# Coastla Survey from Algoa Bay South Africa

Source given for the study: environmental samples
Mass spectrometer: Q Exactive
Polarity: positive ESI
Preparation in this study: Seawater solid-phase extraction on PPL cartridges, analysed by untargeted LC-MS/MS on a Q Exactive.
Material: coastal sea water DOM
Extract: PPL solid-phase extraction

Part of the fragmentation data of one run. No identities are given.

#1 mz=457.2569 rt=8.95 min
# m/z|Abund
93.0705|72
95.0859|80
105.0703|73
109.1017|72
119.0858|88
121.1017|100
133.1013|74
145.1016|75
159.1170|87
439.2460|83

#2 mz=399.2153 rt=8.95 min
# m/z|Abund
95.0861|6
107.0859|7
119.0856|7
135.0808|6
145.1014|7
157.1016|6
199.0738|7
358.2066|6
381.2060|11
399.2146|100

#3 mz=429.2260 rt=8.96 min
# m/z|Abund
81.0703|9
95.0858|9
107.0855|8
121.1013|10
133.1010|9
135.0803|8
147.1165|8
411.2122|10
411.2609|14
429.2231|100

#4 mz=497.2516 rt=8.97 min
# m/z|Abund
81.0702|8
109.1012|11
119.0858|9
121.1014|12
133.1012|10
145.1010|11
159.1167|9
161.0960|8
187.1125|8
497.2484|100

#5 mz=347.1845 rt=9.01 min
# m/z|Abund
107.0858|26
119.0862|21
145.1013|19
187.1484|20
283.1697|23
301.1809|20
311.2006|22
329.1745|37
329.2115|35
347.1838|100

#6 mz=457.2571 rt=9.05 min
# m/z|Abund
95.0861|12
107.0859|14
109.0654|8
109.1017|9
121.1013|12
147.1174|9
149.0961|8
173.1321|9
439.2481|15
457.2635|100

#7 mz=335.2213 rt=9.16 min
# m/z|Abund
95.0861|38
107.0860|46
119.0857|44
121.1015|35
133.1012|39
271.2057|51
299.2004|64
317.1742|38
317.2113|100
335.2204|85

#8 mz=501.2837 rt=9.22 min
# m/z|Abund
95.0862|28
107.0859|31
109.1014|31
119.0854|31
121.1014|38
133.1012|29
145.1017|27
149.0959|26
159.1172|22
501.2853|100

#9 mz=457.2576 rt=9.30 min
# m/z|Abund
95.0860|11
105.0706|10
107.0861|12
109.1015|10
119.0857|11
121.1014|14
133.1015|10
145.1015|11
439.2429|14
457.2633|100

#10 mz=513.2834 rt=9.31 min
# m/z|Abund
95.0860|11
109.1014|8
119.0856|10
121.1016|13
123.0804|8
133.1012|9
143.0859|8
145.1013|11
495.2737|14
513.2805|100

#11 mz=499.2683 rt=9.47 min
# m/z|Abund
95.0863|19
107.0859|20
109.1016|18
133.1012|21
145.1015|17
159.1172|18
463.2823|16
481.2516|17
481.3000|17
499.2635|100

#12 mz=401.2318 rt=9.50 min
# m/z|Abund
95.0861|17
107.0861|17
109.1016|16
119.0857|16
133.1015|16
147.1166|14
315.1580|20
383.1455|15
383.2206|23
401.2299|100

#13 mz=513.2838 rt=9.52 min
# m/z|Abund
95.0859|10
107.0858|11
119.0858|10
121.1016|11
133.1013|12
145.1010|13
147.1169|9
189.1277|10
495.2740|25
513.2822|100

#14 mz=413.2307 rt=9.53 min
# m/z|Abund
107.0858|9
119.0859|11
121.1013|8
133.1012|9
135.0806|7
145.1010|9
149.0961|8
159.1171|8
395.2199|11
413.2301|100

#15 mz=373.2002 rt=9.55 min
# m/z|Abund
88.0762|21
95.0860|16
107.0858|13
109.1015|13
121.1015|11
133.1013|13
327.2322|13
355.1888|19
355.2267|22
373.1978|100

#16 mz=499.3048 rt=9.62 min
# m/z|Abund
95.0863|30
107.0861|33
121.1014|35
133.1013|28
135.0803|27
145.1014|34
159.1167|27
173.1324|28
481.2940|37
499.3026|100

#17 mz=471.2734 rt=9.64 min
# m/z|Abund
81.0703|67
95.0861|100
107.0859|81
109.1013|80
119.0857|82
121.1015|85
133.1011|72
145.1012|84
147.1168|68
173.1328|67

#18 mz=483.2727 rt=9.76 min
# m/z|Abund
95.0860|16
107.0861|17
109.1016|14
119.0856|17
121.1014|18
133.1015|17
145.1013|14
184.0734|41
311.2581|19
483.2719|100

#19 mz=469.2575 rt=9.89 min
# m/z|Abund
95.0859|26
107.0858|20
109.1013|17
119.0857|16
121.1014|23
133.1013|18
145.1013|18
159.1169|18
171.1374|14
469.2507|100

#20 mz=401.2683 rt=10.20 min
# m/z|Abund
81.0704|61
95.0862|57
107.0861|63
109.1015|57
119.0858|53
121.1015|60
133.1010|59
145.1014|62
355.2642|55
383.2592|100

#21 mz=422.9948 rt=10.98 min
# m/z|Abund
247.1479|5
250.1350|5
255.2316|48
256.2350|78
274.0349|3
301.0219|3
311.0425|2
380.9478|3
407.9715|3
422.9949|100

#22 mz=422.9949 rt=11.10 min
# m/z|Abund
247.1480|4
250.1350|5
255.2316|14
256.2350|23
274.0345|3
311.0429|2
326.0663|2
380.9479|2
407.9715|3
422.9951|100

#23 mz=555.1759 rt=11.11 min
# m/z|Abund
91.0578|31
223.0634|27
225.0427|19
255.2315|80
256.2349|100
285.0092|21
286.0096|20
300.0618|19
355.0695|23
356.0700|47

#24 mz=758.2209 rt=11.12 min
# m/z|Abund
91.0579|35
149.0448|23
167.0554|32
225.0429|21
239.0947|24
281.0508|15
299.0615|100
344.9762|18
359.0283|35
415.0364|13

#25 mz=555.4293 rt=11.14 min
# m/z|Abund
89.0602|8
91.0578|12
223.0634|11
255.2317|81
256.2350|100
285.0094|8
286.0096|8
300.0620|8
355.0697|10
356.0703|20

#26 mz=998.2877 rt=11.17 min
# m/z|Abund
91.0579|69
167.0553|23
225.0426|18
268.9779|18
285.0094|57
299.0615|72
355.0698|100
359.0282|72
371.1016|24
429.0887|29

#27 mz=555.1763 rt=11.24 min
# m/z|Abund
91.0579|64
223.0636|54
224.0641|36
225.0429|38
285.0096|39
286.0098|41
299.0616|32
300.0622|40
355.0698|47
356.0706|100

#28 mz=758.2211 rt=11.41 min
# m/z|Abund
91.0580|31
149.0448|23
167.0553|31
225.0428|20
239.0948|25
281.0507|17
283.2629|36
299.0615|100
355.0696|14
359.0281|38

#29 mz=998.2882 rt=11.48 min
# m/z|Abund
91.0579|63
167.0557|22
225.0428|23
259.1689|21
268.9779|21
285.0094|61
299.0614|73
355.0697|100
359.0283|71
429.0887|30

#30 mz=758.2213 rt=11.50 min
# m/z|Abund
91.0578|35
149.0448|25
167.0553|33
225.0428|21
239.0947|24
281.0507|16
283.2630|18
299.0615|100
344.9763|16
359.0281|37

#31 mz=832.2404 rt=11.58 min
# m/z|Abund
91.0579|53
149.0449|25
167.0555|35
221.0840|23
225.0428|27
239.0947|56
285.0094|42
299.0617|95
355.0700|100
359.0275|28

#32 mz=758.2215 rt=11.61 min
# m/z|Abund
91.0578|34
149.0448|25
167.0553|32
225.0427|21
239.0947|24
281.0506|16
299.0614|100
344.9761|16
355.0696|13
359.0281|37

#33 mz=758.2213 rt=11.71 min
# m/z|Abund
91.0578|32
149.0448|25
167.0553|30
225.0428|21
239.0948|24
281.0507|16
299.0615|100
344.9762|15
355.0697|13
359.0281|36

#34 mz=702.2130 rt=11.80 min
# m/z|Abund
91.0578|74
167.0553|24
223.0634|46
225.0427|37
285.0094|63
299.0615|71
355.0697|100
359.0281|69
371.1008|27
429.0884|31

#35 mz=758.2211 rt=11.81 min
# m/z|Abund
91.0578|34
149.0448|25
167.0553|32
225.0427|21
239.0947|25
281.0506|17
299.0614|100
344.9760|16
355.0696|13
359.0280|38

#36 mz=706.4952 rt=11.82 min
# m/z|Abund
91.0579|25
327.0778|14
357.0679|18
361.0258|12
383.1407|34
439.2031|55
495.2657|100
551.3285|50
607.3910|47
663.4531|28

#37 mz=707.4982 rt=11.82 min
# m/z|Abund
91.0579|16
383.1405|21
384.1441|22
439.2032|32
440.2066|43
495.2656|41
496.2692|100
552.3319|57
608.3945|61
664.4566|36

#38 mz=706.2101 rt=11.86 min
# m/z|Abund
91.0579|9
327.0778|15
357.0681|7
361.0259|5
383.1405|32
439.2031|56
495.2657|100
551.3284|51
607.3910|50
663.4532|29

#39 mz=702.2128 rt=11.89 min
# m/z|Abund
91.0579|72
167.0554|23
223.0635|45
225.0428|34
285.0095|61
299.0615|70
355.0698|100
359.0282|69
371.1010|25
429.0886|31

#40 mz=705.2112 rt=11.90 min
# m/z|Abund
91.0579|100
300.0604|37
356.0702|49
357.0681|54
358.0681|44
360.0286|39
361.0263|42
495.2659|38
496.2693|69
608.3944|47

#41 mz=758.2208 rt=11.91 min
# m/z|Abund
91.0578|30
149.0448|25
167.0553|32
225.0427|20
239.0947|25
281.0507|17
299.0614|100
344.9761|16
355.0697|14
359.0280|37

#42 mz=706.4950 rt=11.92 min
# m/z|Abund
327.0777|17
383.1405|33
439.2031|56
495.2657|100
551.3283|51
607.3909|53
663.4533|29

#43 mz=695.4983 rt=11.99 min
# m/z|Abund
383.1405|27
384.1447|27
439.2048|37
440.2065|59
495.2660|49
496.2692|100
551.3278|16
552.3314|66
608.3942|83
664.4564|65

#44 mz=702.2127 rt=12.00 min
# m/z|Abund
91.0579|80
167.0555|24
223.0636|43
225.0428|35
285.0096|61
299.0616|74
355.0699|100
359.0283|70
371.1013|26
429.0887|32

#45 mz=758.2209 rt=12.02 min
# m/z|Abund
91.0578|29
149.0448|26
167.0553|31
225.0427|20
239.0947|25
281.0507|16
299.0614|100
344.9761|15
355.0695|14
359.0280|35

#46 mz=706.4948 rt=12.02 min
# m/z|Abund
327.0776|16
383.1404|34
439.2030|59
495.2656|100
551.3282|49
607.3908|48
663.4531|26

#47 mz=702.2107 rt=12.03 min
# m/z|Abund
91.0578|80
167.0553|23
223.0635|44
225.0426|35
285.0093|60
299.0612|67
355.0697|100
359.0281|63
371.1008|26
429.0884|31

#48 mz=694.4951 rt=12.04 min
# m/z|Abund
86.0970|5
327.0777|13
383.1405|27
439.2031|53
495.2656|100
551.3284|44
607.3907|36
663.4537|24

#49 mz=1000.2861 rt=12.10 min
# m/z|Abund
91.0579|100
167.0554|35
285.0092|73
299.0612|89
355.0697|92
356.0714|49
357.0676|54
359.0280|71
361.0265|35
429.0881|29

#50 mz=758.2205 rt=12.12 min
# m/z|Abund
91.0578|29
149.0448|24
167.0553|30
225.0427|20
239.0947|23
281.0507|17
299.0614|100
344.9761|15
355.0696|13
359.0280|36

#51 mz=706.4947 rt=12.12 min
# m/z|Abund
327.0777|16
383.1404|32
439.2031|56
495.2657|100
551.3283|49
607.3909|49
663.4532|29

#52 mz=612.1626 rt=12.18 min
# m/z|Abund
91.0579|15
223.0635|37
225.0428|38
227.0221|8
281.0508|14
283.0295|7
285.0095|20
297.0823|12
299.0616|100
355.0698|53

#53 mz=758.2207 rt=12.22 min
# m/z|Abund
91.0578|34
149.0448|25
167.0553|32
225.0427|21
239.0947|25
281.0506|16
299.0614|100
344.9760|16
355.0695|14
359.0280|37

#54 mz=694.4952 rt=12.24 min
# m/z|Abund
327.0775|9
383.1405|24
439.2033|49
495.2656|100
551.3284|53
607.3910|54
663.4540|34

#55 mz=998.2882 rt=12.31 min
# m/z|Abund
91.0578|79
167.0553|23
223.0636|17
225.0425|28
268.9780|23
285.0098|75
299.0616|85
355.0696|100
359.0287|68
429.0879|28

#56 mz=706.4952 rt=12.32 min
# m/z|Abund
327.0777|17
383.1404|35
439.2029|59
495.2654|100
551.3280|55
607.3907|57
663.4528|33

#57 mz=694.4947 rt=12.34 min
# m/z|Abund
185.1537|10
205.1593|6
255.2324|11
327.0787|13
383.1406|27
439.2030|50
495.2659|100
551.3284|58
607.3912|66
663.4537|48

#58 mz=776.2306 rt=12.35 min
# m/z|Abund
91.0578|63
167.0553|22
223.0634|33
225.0427|27
285.0093|58
299.0614|83
355.0696|100
359.0280|58
371.1008|25
429.0884|23

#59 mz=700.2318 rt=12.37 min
# m/z|Abund
91.0579|71
167.0553|20
223.0634|24
225.0428|38
285.0095|58
299.0615|77
355.0698|100
359.0282|49
371.1006|25
429.0885|20

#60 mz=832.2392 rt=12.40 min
# m/z|Abund
91.0579|60
149.0448|22
167.0554|33
221.0842|23
225.0428|26
239.0948|53
285.0094|40
299.0615|91
355.0698|100
359.0284|27

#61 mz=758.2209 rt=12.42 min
# m/z|Abund
91.0578|33
149.0447|24
167.0553|31
225.0427|21
239.0947|24
281.0507|15
299.0614|100
344.9760|16
359.0280|37
415.0363|13

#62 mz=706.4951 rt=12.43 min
# m/z|Abund
327.0778|14
383.1405|35
439.2030|59
495.2655|100
551.3281|51
607.3908|49
663.4530|30

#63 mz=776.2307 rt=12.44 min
# m/z|Abund
91.0579|67
167.0554|23
223.0635|30
225.0427|28
285.0094|57
299.0615|88
355.0697|100
359.0281|61
371.1008|26
429.0884|24

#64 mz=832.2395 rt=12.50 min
# m/z|Abund
91.0579|53
149.0449|22
167.0555|35
221.0845|24
225.0429|25
239.0948|55
285.0096|40
299.0617|92
355.0699|100
359.0283|28

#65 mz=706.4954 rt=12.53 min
# m/z|Abund
327.0773|13
383.1406|29
439.2031|52
495.2656|100
551.3284|50
607.3909|48
663.4528|26

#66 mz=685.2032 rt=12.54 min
# m/z|Abund
91.0579|100
167.0553|36
225.0428|46
239.0949|40
355.0702|28
356.0706|30
359.0282|90
360.0284|86
429.0883|29
430.0890|52

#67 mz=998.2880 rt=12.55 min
# m/z|Abund
91.0579|72
149.0450|17
167.0554|24
225.0430|25
285.0095|62
299.0616|81
355.0699|100
359.0283|73
371.1015|21
429.0888|29

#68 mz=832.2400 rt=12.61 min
# m/z|Abund
91.0579|60
149.0449|21
167.0555|36
221.0844|21
225.0430|27
239.0948|56
285.0096|45
299.0616|93
355.0699|100
359.0281|28

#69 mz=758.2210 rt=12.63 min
# m/z|Abund
91.0578|30
149.0448|22
167.0553|28
225.0427|19
239.0947|23
281.0507|15
299.0614|100
344.9762|16
355.0695|14
359.0281|38

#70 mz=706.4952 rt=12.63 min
# m/z|Abund
327.0777|17
383.1405|33
439.2031|58
495.2657|100
551.3283|50
607.3909|46
663.4531|26

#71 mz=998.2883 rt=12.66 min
# m/z|Abund
91.0579|67
149.0449|17
167.0554|23
225.0430|22
285.0095|58
299.0616|75
355.0699|100
359.0283|67
371.1011|21
429.0886|27

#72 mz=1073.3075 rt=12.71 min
# m/z|Abund
91.0579|100
167.0555|30
225.0426|24
285.0095|66
299.0615|82
300.0621|26
355.0698|100
356.0705|51
359.0283|71
360.0286|33

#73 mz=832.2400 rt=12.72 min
# m/z|Abund
91.0579|56
149.0449|20
167.0554|31
221.0844|22
225.0428|24
239.0948|54
285.0096|37
299.0617|88
355.0699|100
359.0281|26

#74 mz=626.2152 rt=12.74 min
# m/z|Abund
91.0578|57
223.0635|46
225.0427|35
268.9781|16
285.0094|58
299.0614|68
355.0697|100
359.0280|35
371.1008|27
429.0884|14

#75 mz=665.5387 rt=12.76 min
# m/z|Abund
227.2005|100
228.2039|62
328.0809|7
384.1437|12
440.2064|15
441.2097|14
496.2692|20
497.2724|28
553.3347|16
609.3981|11

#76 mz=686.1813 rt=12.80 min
# m/z|Abund
91.0579|65
167.0552|16
223.0635|47
225.0428|61
285.0093|45
299.0616|99
355.0698|100
359.0282|36
361.0263|21
429.0880|17

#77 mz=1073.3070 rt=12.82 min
# m/z|Abund
91.0579|92
167.0554|33
225.0426|27
285.0094|60
299.0615|74
300.0617|29
355.0697|100
356.0704|53
359.0282|75
360.0284|32

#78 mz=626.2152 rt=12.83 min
# m/z|Abund
91.0578|42
223.0634|43
225.0426|30
268.9780|15
285.0093|56
299.0613|60
355.0696|100
359.0279|33
371.1007|26
429.0882|14

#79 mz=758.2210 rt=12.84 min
# m/z|Abund
91.0578|33
149.0448|23
167.0553|33
225.0426|20
239.0947|22
281.0507|15
299.0615|100
344.9761|13
355.0697|13
359.0282|37

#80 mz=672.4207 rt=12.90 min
# m/z|Abund
86.0064|21
102.0012|27
198.1310|19
214.1259|100
242.9876|10
259.1691|9
389.1331|7
445.1959|24
543.2694|24
672.4188|8

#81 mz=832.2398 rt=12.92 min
# m/z|Abund
91.0579|54
149.0448|20
167.0554|34
221.0842|20
225.0429|26
239.0948|53
285.0095|39
299.0616|90
355.0699|100
359.0283|27

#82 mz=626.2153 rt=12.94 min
# m/z|Abund
91.0578|57
223.0635|46
225.0428|36
268.9781|16
285.0094|63
299.0615|69
355.0697|100
359.0281|36
371.1009|26
429.0885|13

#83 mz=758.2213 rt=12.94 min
# m/z|Abund
91.0578|32
149.0448|25
167.0553|32
225.0426|20
239.0947|24
281.0506|17
299.0614|100
344.9761|15
355.0695|14
359.0280|38

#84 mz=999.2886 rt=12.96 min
# m/z|Abund
91.0579|100
167.0555|31
225.0429|27
285.0098|71
299.0615|83
300.0623|32
355.0697|92
356.0704|59
359.0284|72
360.0291|35

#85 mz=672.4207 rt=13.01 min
# m/z|Abund
86.0064|22
102.0012|28
147.1167|7
198.1310|17
214.1259|100
242.9873|9
259.1689|9
389.1335|6
445.1959|25
543.2691|24

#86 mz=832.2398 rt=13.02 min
# m/z|Abund
91.0579|55
149.0449|20
167.0554|36
221.0846|21
225.0429|24
239.0948|53
285.0095|37
299.0616|84
355.0699|100
359.0284|25

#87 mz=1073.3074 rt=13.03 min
# m/z|Abund
91.0578|98
167.0555|29
225.0431|30
285.0095|68
299.0616|65
355.0699|100
356.0706|61
359.0282|77
360.0282|33
429.0914|31

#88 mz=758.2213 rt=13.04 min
# m/z|Abund
91.0579|31
149.0448|22
167.0553|30
225.0428|19
239.0947|25
281.0508|15
299.0615|100
344.9760|14
359.0281|37
415.0365|14

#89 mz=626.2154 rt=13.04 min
# m/z|Abund
91.0579|57
223.0635|47
225.0428|34
268.9781|15
285.0095|58
299.0616|65
355.0698|100
359.0282|37
371.1009|26
429.0887|15

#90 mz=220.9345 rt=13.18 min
# m/z|Abund
90.9771|100
161.0961|16
165.0544|9
175.1119|4
179.1064|7
203.1055|4

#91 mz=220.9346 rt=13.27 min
# m/z|Abund
90.9772|100
133.1013|3
137.0598|3
161.0958|13
165.0545|10
175.1119|6
179.1062|8
203.1057|6

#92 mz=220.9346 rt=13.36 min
# m/z|Abund
90.9772|100
137.0598|4
161.0960|14
165.0545|9
175.1115|6
179.1061|7
203.1072|4

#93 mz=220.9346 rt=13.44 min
# m/z|Abund
90.9772|100
133.1016|3
161.0961|14
165.0549|10
175.1122|6
179.1064|8
203.1061|5

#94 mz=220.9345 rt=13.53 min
# m/z|Abund
90.9771|100
137.0600|3
161.0959|13
165.0547|9
175.1114|7
179.1062|7
203.1056|6

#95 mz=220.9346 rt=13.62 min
# m/z|Abund
90.9772|100
119.0860|4
133.1011|4
137.0600|4
161.0961|13
165.0543|8
175.1119|7
179.1065|9
203.1064|6

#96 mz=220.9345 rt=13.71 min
# m/z|Abund
90.9771|100
133.1013|4
137.0598|3
161.0961|11
165.0544|8
175.1117|7
179.1061|8
203.1064|6

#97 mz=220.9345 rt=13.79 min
# m/z|Abund
90.9771|100
133.1008|4
137.0598|4
161.0959|13
165.0548|10
175.1114|8
179.1062|8
203.1063|6
203.1436|3

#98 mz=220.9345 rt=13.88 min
# m/z|Abund
90.9772|100
119.0859|3
133.1015|4
137.0598|3
161.0601|3
161.0961|15
165.0544|10
175.1118|7
179.1062|9
203.1055|6

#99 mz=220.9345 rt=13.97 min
# m/z|Abund
90.9771|100
119.0858|5
133.1012|5
137.0596|5
161.0960|18
161.1328|4
165.0548|9
175.1116|8
179.1066|10
203.1061|8

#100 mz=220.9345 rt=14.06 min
# m/z|Abund
90.9771|100
119.0860|4
133.1013|5
137.0599|4
161.0959|18
161.1328|4
165.0543|10
175.1117|8
179.1066|12
203.1065|7

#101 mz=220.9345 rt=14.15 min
# m/z|Abund
90.9772|100
105.0702|4
119.0857|4
133.1012|7
137.0597|5
161.0959|14
165.0546|10
175.1116|10
179.1062|11
203.1060|8

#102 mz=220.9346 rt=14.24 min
# m/z|Abund
90.9772|100
119.0860|4
133.1015|5
137.0600|4
161.0962|13
165.0547|8
175.1116|9
179.1064|9
203.1057|7

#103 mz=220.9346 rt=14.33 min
# m/z|Abund
90.9772|100
119.0859|4
133.1013|4
137.0600|3
161.0960|12
161.1326|3
165.0545|8
175.1119|9
179.1062|8
203.1055|5

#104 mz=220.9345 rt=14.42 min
# m/z|Abund
90.9772|100
119.0861|4
133.1015|4
137.0601|3
161.0962|14
165.0546|8
175.1117|8
179.1066|7
203.1058|7

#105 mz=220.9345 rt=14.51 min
# m/z|Abund
90.9771|100
119.0859|3
133.1013|4
137.0598|3
147.1171|4
161.0960|14
165.0547|8
175.1114|7
179.1057|6
203.1063|6

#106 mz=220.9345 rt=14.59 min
# m/z|Abund
90.9771|100
133.1014|3
161.0961|13
165.0546|9
175.1117|7
179.1062|9
203.1063|7

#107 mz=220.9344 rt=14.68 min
# m/z|Abund
90.9771|100
119.0859|3
133.1011|5
161.0959|13
165.0543|8
175.1112|8
179.1063|6
203.0710|3
203.1058|6

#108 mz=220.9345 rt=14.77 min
# m/z|Abund
90.9771|100
119.0859|4
133.1014|3
161.0960|13
165.0545|6
175.1114|8
179.1060|8
203.1064|6

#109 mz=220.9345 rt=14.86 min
# m/z|Abund
90.9771|100
133.1013|4
161.0959|14
165.0545|7
175.1117|7
179.1062|9
203.1058|6

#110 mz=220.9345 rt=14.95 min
# m/z|Abund
90.9772|100
119.0856|4
133.1012|4
137.0596|3
161.0961|13
165.0544|6
175.1118|9
179.1065|8
203.1059|6
